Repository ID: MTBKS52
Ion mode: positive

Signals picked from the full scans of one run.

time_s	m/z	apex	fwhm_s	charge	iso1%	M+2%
771	149.021	7.1e0	7	-	-	-
771	183.957	6.3e0	5	-	-	-
771	483.422	3.0e0	4	-	-	-
771	145.958	2.0e1	15	-	-	-
771	128.954	1.7e1	2	-	-	-
772	113.016	2.2e1	4	-	-	-
772	185.983	4.4e0	4	-	-	-
772	102.090	4.1e0	3	-	-	-
772	766.508	2.0e0	5	-	-	-
773	101.510	9.2e0	5	-	-	-
773	113.516	7.1e0	3	-	-	-
773	274.855	5.1e0	4	-	-	-
773	337.285	2.3e1	10	-	-	-
773	128.950	1.3e1	6	-	-	-
773	178.994	8.1e0	4	-	-	-
773	112.959	7.2e0	5	-	-	-
774	109.024	6.1e0	6	-	-	-
776	124.958	8.1e0	4	-	-	-
776	112.519	3.3e1	45	-	-	-
777	363.318	9.1e0	6	-	-	-
777	111.724	4.1e0	4	-	-	-
777	391.806	3.0e0	3	-	-	-
777	241.886	3.1e1	4	-	-	-
778	102.086	1.0e1	3	-	-	-
778	151.977	6.1e0	5	-	-	-
778	101.972	6.1e0	3	-	-	-
778	102.029	3.0e0	6	-	-	-
779	114.016	9.1e0	5	-	-	-
779	100.961	6.1e0	5	-	-	-
779	117.960	1.4e1	11	-	-	-
779	196.003	6.1e0	5	-	-	-
779	163.997	5.1e0	3	-	-	-
779	101.050	4.1e0	4	-	-	-
780	125.972	1.3e1	6	-	-	-
781	100.010	1.6e1	5	-	-	-
781	101.072	1.4e1	5	-	-	-
781	258.908	5.7e0	6	-	-	-
781	114.967	5.1e0	4	-	-	-
782	115.966	2.4e1	3	-	-	-
782	112.196	3.0e0	4	-	-	-
782	153.127	3.0e0	7	-	-	-
782	111.426	2.0e0	6	-	-	-
782	337.276	2.7e1	9	-	-	-
782	156.990	1.2e1	4	-	-	-
782	224.996	6.1e0	6	-	-	-
782	180.005	4.1e0	5	-	-	-
782	335.265	3.0e0	3	-	-	-
783	422.767	4.1e0	3	-	-	-
783	101.009	1.0e1	3	-	-	-
783	127.970	3.0e0	5	-	-	-
783	151.984	3.0e0	3	-	-	-
783	540.544	2.0e0	4	-	-	-
783	228.228	2.0e0	4	-	-	-
784	130.969	1.4e1	10	-	-	-
784	433.236	4.1e0	5	-	-	-
785	531.398	9.1e0	3	-	-	-
785	112.955	5.2e0	6	-	-	-
785	112.972	6.4e0	7	-	-	-
785	113.163	3.0e0	4	-	-	-
786	285.923	4.1e0	4	-	-	-
786	488.169	2.0e0	4	-	-	-
787	243.888	3.5e1	8	-	-	-
787	114.018	1.0e1	4	-	-	-
787	202.999	3.0e0	5	-	-	-
788	115.963	2.5e1	5	-	-	-
788	341.274	6.1e0	4	-	-	-
788	101.970	5.1e0	8	-	-	-
788	530.421	2.0e0	5	-	-	-
788	154.974	2.5e1	4	-	-	-
788	117.959	1.3e1	8	-	-	-
788	102.125	5.7e0	4	-	-	-
788	137.993	3.0e0	3	-	-	-
788	407.346	2.0e0	5	-	-	-
789	223.989	2.4e1	5	-	-	-
789	156.988	1.5e1	3	-	-	-
789	102.513	5.1e0	5	-	-	-
789	102.085	4.1e0	8	-	-	-
789	507.333	3.0e0	3	-	-	-
789	145.959	3.1e1	13	-	-	-
789	137.968	1.5e1	5	-	-	-
789	100.966	9.1e0	4	-	-	-
789	125.971	8.1e0	3	-	-	-
789	124.957	7.0e0	4	-	-	-
790	128.955	1.8e1	3	-	-	-
790	110.019	3.5e1	28	-	-	-
790	109.025	4.1e0	4	-	-	-
791	165.992	2.2e1	7	-	-	-
791	410.795	4.1e0	2	-	-	-
791	507.333	3.0e0	3	-	-	-
791	424.779	2.0e0	4	-	-	-
791	145.955	2.4e1	5	-	-	-
791	108.024	8.1e0	4	-	-	-
791	526.449	8.1e0	4	-	-	-
791	146.978	7.1e0	4	-	-	-
792	531.394	1.1e1	5	-	-	-
792	487.354	6.1e0	4	-	-	-
792	102.011	4.3e0	5	-	-	-
792	103.961	3.0e0	3	-	-	-
792	207.031	3.0e0	7	-	-	-
792	114.979	3.0e0	3	-	-	-
